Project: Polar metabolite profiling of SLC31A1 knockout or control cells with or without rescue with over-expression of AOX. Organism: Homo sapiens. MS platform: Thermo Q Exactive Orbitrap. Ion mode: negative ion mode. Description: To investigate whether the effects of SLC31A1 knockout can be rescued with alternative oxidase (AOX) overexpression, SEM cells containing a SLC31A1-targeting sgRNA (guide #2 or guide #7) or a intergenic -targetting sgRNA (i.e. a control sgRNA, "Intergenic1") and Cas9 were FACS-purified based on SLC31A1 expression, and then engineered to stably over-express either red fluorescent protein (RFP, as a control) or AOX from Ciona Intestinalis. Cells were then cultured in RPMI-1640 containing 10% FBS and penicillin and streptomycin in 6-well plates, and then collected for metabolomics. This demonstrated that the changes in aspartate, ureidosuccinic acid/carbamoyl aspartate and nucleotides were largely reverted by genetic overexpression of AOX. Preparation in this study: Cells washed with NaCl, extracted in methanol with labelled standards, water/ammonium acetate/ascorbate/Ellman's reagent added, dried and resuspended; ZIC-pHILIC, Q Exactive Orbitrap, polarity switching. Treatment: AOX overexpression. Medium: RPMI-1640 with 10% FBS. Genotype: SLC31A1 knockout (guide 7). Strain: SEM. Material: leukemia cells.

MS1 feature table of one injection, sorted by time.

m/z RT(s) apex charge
129.056 506 1.5e5 -
343.034 506 1.5e5 -
294.083 506 1.2e5 -
215.020 506 1.0e5 -
353.090 506 7.4e4 -
273.061 506 7.4e4 -
168.013 507 1.1e6 -
165.099 507 3.1e5 -
233.067 507 2.2e5 -
212.003 507 2.1e5 -
143.035 507 1.8e5 -
135.022 507 1.7e5 -
108.004 507 1.7e5 -
293.069 507 1.4e5 -
426.937 507 1.3e5 -
156.030 507 1.2e5 -
157.051 507 1.1e5 -
93.035 507 1.1e5 -
237.125 507 1.0e5 -
144.031 507 1.0e5 -
230.986 507 9.9e4 -
284.042 507 9.3e4 -
244.986 507 9.3e4 -
269.031 507 8.5e4 -
146.024 507 8.4e4 -
303.466 507 8.3e4 -
445.099 507 8.0e4 -
444.072 507 7.6e4 -
155.000 509 9.5e5 -
329.073 509 3.3e5 -
207.051 509 1.7e5 -
196.055 509 1.5e5 -
135.945 509 1.3e5 -
232.066 509 9.7e4 -
451.023 509 8.5e4 -
627.108 509 8.5e4 -
353.071 510 4.6e5 -
317.051 510 9.6e4 -
203.020 510 1.3e6 -
291.072 510 7.5e5 -
144.968 510 5.6e5 -
357.068 510 5.5e5 -
331.088 510 4.7e5 -
369.086 510 4.2e5 1
91.022 510 3.8e5 -
123.062 510 2.9e5 -
269.015 510 2.3e5 -
402.014 510 2.0e5 -
124.988 510 2.0e5 -
411.098 510 1.7e5 -
355.034 510 1.4e5 -
222.999 510 1.4e5 -
301.057 510 1.3e5 -
395.046 510 1.3e5 -
368.090 510 1.1e5 -
297.048 510 1.0e5 -
397.080 510 9.7e4 -
112.040 510 8.6e4 -
421.012 510 7.7e4 -
169.992 512 6.5e5 -
147.021 512 1.9e5 -
345.068 512 1.6e5 -
169.062 512 1.4e5 -
109.041 512 1.1e5 -
352.097 512 7.4e4 -
165.033 513 1.2e6 -
165.031 513 5.5e5 -
165.095 513 4.1e5 -
338.063 513 4.0e5 -
333.046 513 3.8e5 -
157.124 513 3.5e5 -
199.171 513 1.3e5 -
104.007 513 1.3e5 -
451.092 513 1.2e5 -
378.067 513 1.2e5 -
138.023 513 1.2e5 -
408.060 513 1.1e5 -
313.067 513 1.0e5 -
242.176 513 9.9e4 -
344.046 513 9.8e4 -
133.041 513 9.8e4 -
431.065 513 8.2e4 -
381.031 513 8.0e4 -
238.979 513 8.0e4 -
267.061 513 7.8e4 -
350.976 513 7.4e4 -
356.084 513 7.3e4 -
163.074 515 4.9e5 -
221.031 515 2.2e5 -
145.023 515 1.9e5 -
460.079 515 1.8e5 -
114.020 515 1.6e5 -
319.068 515 1.2e5 -
401.058 515 1.1e5 -
383.986 515 9.3e4 -
262.057 515 9.1e4 -
469.083 515 7.0e4 -
279.072 516 1.7e5 -
439.149 516 6.0e5 1
439.091 516 3.4e5 1
